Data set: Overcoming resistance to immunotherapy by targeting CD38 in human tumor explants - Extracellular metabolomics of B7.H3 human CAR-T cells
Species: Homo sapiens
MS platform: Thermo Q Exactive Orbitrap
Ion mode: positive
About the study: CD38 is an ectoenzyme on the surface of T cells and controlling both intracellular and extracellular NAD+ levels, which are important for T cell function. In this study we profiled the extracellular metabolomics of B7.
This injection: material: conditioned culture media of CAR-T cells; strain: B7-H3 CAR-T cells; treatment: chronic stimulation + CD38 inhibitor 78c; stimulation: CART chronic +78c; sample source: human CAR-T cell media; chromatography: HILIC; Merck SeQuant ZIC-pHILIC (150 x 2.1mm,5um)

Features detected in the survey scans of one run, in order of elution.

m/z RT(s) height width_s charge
114.091 474 2.9e6 14 -
141.066 474 1.4e6 21 -
215.066 474 1.2e6 24 -
259.140 474 1.1e6 16 -
251.075 474 1.1e6 8 -
89.035 474 9.8e5 12 -
229.093 474 8.9e5 13 -
350.162 474 8.4e5 10 -
717.823 474 6.8e5 18 2
198.076 474 6.0e5 21 -
239.114 474 5.9e5 14 -
257.027 474 5.8e5 13 -
367.098 474 5.0e5 10 -
726.336 474 4.2e5 9 -
260.197 474 3.7e5 24 -
449.039 474 3.3e5 18 -
274.140 474 3.2e5 29 -
356.088 475 8.5e5 10 -
294.155 475 7.3e5 40 -
160.043 475 6.1e5 8 -
191.103 475 5.7e5 16 -
212.067 475 5.6e5 12 -
208.082 475 3.4e5 23 -
511.050 475 3.3e5 16 -
385.004 476 5.8e5 23 -
120.066 478 3.3e6 17 1
137.071 478 5.1e5 36 -
550.195 479 1.2e6 13 1
202.071 479 1.1e6 21 -
391.182 479 1.1e6 12 -
451.173 479 8.4e5 12 -
244.079 479 7.5e5 15 -
155.043 479 6.7e5 16 -
261.121 479 6.0e5 20 -
281.030 479 5.7e5 14 -
174.040 479 4.2e5 35 -
549.198 479 3.2e5 10 -
197.056 479 3.2e5 25 -
112.076 480 3.0e6 6 1
579.152 480 2.4e6 12 1
302.071 480 1.5e6 21 -
495.076 480 1.3e6 18 1
175.118 480 1.2e6 24 -
277.089 480 9.5e5 9 -
469.080 480 8.4e5 13 -
403.230 480 7.0e5 12 -
494.080 480 6.1e5 17 -
234.097 480 5.7e5 13 -
462.153 480 5.5e5 14 -
488.178 480 4.9e5 14 -
573.053 480 4.4e5 16 -
168.066 480 4.4e5 41 -
574.196 480 4.4e5 13 -
379.121 480 4.0e5 10 -
218.114 480 3.9e5 20 -
224.059 480 3.3e5 23 -
270.145 480 3.2e5 12 -
204.087 481 3.2e6 18 1
85.028 481 1.6e6 16 -
578.155 481 1.3e6 9 -
176.105 481 1.2e6 14 -
156.102 481 1.0e6 15 -
490.120 481 9.5e5 18 -
216.098 481 8.2e5 9 -
250.051 481 8.1e5 22 -
489.124 481 4.7e5 18 -
115.087 481 4.3e5 14 -
230.150 481 3.3e5 15 -
130.086 482 2.4e6 6 -
185.092 482 1.8e6 36 1
406.079 482 1.6e6 14 -
195.038 482 1.5e6 13 -
155.082 482 1.4e6 24 -
129.102 482 1.2e6 15 -
413.084 482 1.2e6 14 -
307.026 482 9.2e5 21 -
194.117 482 7.8e5 70 -
157.097 482 6.6e5 13 -
595.125 482 5.9e5 12 -
219.027 482 4.7e5 8 -
97.028 482 4.7e5 14 -
255.098 482 4.5e5 14 -
297.077 482 4.1e5 13 -
231.117 482 4.0e5 20 -
244.165 482 3.5e5 12 -
112.076 483 3.3e6 10 1
309.127 483 3.2e6 7 -
166.086 483 3.2e6 8 -
150.058 483 2.7e6 32 -
145.050 483 2.4e6 16 -
127.039 483 1.6e6 16 -
197.090 483 1.6e6 15 -
127.087 483 1.5e6 6 -
243.097 483 1.4e6 13 -
112.087 483 1.3e6 7 -
335.106 483 1.2e6 7 -
368.136 483 1.0e6 13 -
170.081 483 8.7e5 6 -
160.043 483 7.9e5 3 -
362.086 483 6.9e5 10 -
207.098 483 6.3e5 12 -
205.097 483 6.2e5 17 -
163.060 483 6.1e5 17 -
140.082 483 5.7e5 5 -
382.151 483 5.5e5 16 -
380.048 483 5.3e5 24 -
333.099 483 5.3e5 14 -
500.215 483 4.6e5 8 -
154.098 483 4.5e5 6 -
248.124 483 3.7e5 35 -
152.082 483 3.7e5 26 -
237.196 483 3.4e5 69 -
412.087 483 3.3e5 15 -
394.083 483 3.3e5 14 -
155.045 484 9.4e5 15 -
348.069 484 4.4e5 13 -
376.102 484 4.2e5 10 -
287.081 486 2.1e6 10 1
258.108 486 1.2e6 16 -
175.100 486 9.8e5 15 -
175.102 486 8.7e5 6 -
203.139 486 7.0e5 22 -
305.146 486 4.5e5 12 -
520.145 486 3.6e5 12 -
175.169 486 3.3e5 14 -
332.095 487 2.2e6 13 -
310.113 487 2.0e6 15 -
329.061 487 1.7e6 9 -
472.183 487 1.3e6 12 -
222.043 487 1.3e6 24 -
302.135 487 1.2e6 16 -
188.092 487 7.8e5 9 -
951.267 487 7.5e5 23 -
84.081 487 5.5e5 14 -
301.075 487 4.5e5 20 -
471.187 487 3.9e5 8 -
232.093 487 3.6e5 14 -
392.193 488 2.6e6 12 1
950.599 488 7.4e5 6 -
284.135 488 5.8e5 16 -
205.082 488 3.4e5 17 -
349.052 489 2.1e6 9 1
385.129 489 1.7e6 15 -
225.098 489 4.2e5 15 -
166.043 489 3.4e5 17 -
241.129 490 2.6e6 16 1
204.098 490 1.3e6 16 -
149.100 490 1.1e6 15 -
246.108 490 9.2e5 20 -
318.129 490 7.6e5 12 -
260.070 490 6.9e5 9 -
376.135 490 4.5e5 20 -
341.084 490 4.1e5 12 -
855.940 490 3.5e5 9 -
106.086 493 1.1e6 20 -
167.052 493 8.8e5 8 -
244.064 493 8.5e5 12 -
261.054 493 5.4e5 8 -
856.041 493 4.1e5 20 -
284.143 493 3.9e5 16 -
159.077 494 2.3e6 14 -
310.095 494 2.0e6 12 -
198.089 494 2.0e6 12 -
261.108 494 1.5e6 14 -
173.092 494 1.2e6 13 -
292.085 494 1.2e6 12 -
222.097 494 1.2e6 21 -
166.045 494 9.8e5 6 -
333.019 494 5.3e5 16 -
365.174 494 3.6e5 12 -
950.822 495 1.3e6 23 -
245.113 495 8.0e5 13 -
251.988 495 3.5e5 38 -
239.074 495 3.3e5 13 -
276.097 495 3.3e5 10 -
283.140 496 3.1e6 17 -
950.711 496 1.4e6 23 -
271.092 496 4.2e5 26 -
237.108 496 3.3e5 22 -
141.030 496 3.2e5 26 -
232.082 497 2.5e6 14 1
231.145 497 1.8e6 14 1
167.053 497 1.6e6 10 -
187.225 497 3.8e5 98 -
74.024 498 2.4e6 12 -
75.026 498 1.4e6 13 -
457.149 498 7.0e5 9 -
148.043 498 6.6e5 14 -
243.109 498 5.2e5 17 -
173.103 498 3.5e5 67 -
238.071 499 3.3e6 13 -
114.066 499 3.1e6 15 -
242.066 499 2.0e6 10 -
142.074 499 1.8e6 14 -
330.058 499 1.7e6 13 1
309.127 499 1.7e6 5 -
950.933 499 1.6e6 23 -
951.045 499 1.5e6 14 -
204.009 499 1.2e6 10 -
226.071 499 1.1e6 14 -
